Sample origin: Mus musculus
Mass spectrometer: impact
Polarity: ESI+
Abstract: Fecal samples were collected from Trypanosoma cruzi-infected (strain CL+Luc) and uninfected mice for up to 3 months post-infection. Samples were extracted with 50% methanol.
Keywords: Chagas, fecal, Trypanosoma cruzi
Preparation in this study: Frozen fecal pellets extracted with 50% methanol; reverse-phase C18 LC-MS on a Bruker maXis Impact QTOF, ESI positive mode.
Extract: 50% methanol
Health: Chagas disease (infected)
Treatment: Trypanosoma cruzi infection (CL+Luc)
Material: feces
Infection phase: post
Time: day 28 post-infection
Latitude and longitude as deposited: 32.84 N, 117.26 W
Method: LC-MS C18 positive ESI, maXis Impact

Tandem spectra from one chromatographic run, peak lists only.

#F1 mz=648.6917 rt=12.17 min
[313.196:4]
[373.238:6]
[402.268:5]
[438.292:7]
[453.295:5]
[518.343:5]
[645.185:6]
[645.432:5]
[645.689:5]
[648.691:100]

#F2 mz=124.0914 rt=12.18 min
[62.937:6]
[83.067:26]
[106.071:5]
[107.065:9]
[122.100:23]
[124.091:100]

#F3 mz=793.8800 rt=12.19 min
[117.096:4]
[409.271:6]
[438.289:5]
[453.296:7]
[467.312:4]
[511.334:6]
[744.848:7]
[745.182:12]
[745.514:8]
[793.879:100]

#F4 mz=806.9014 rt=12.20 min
[99.085:84]
[117.096:100]
[175.137:93]
[417.266:77]
[438.291:73]
[446.290:77]
[562.369:86]
[737.499:81]
[759.526:76]
[759.857:77]

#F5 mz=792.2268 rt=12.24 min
[99.085:39]
[117.096:100]
[175.134:42]
[226.953:46]
[438.287:39]
[447.298:30]
[453.296:31]
[467.306:36]
[744.848:38]
[767.508:34]
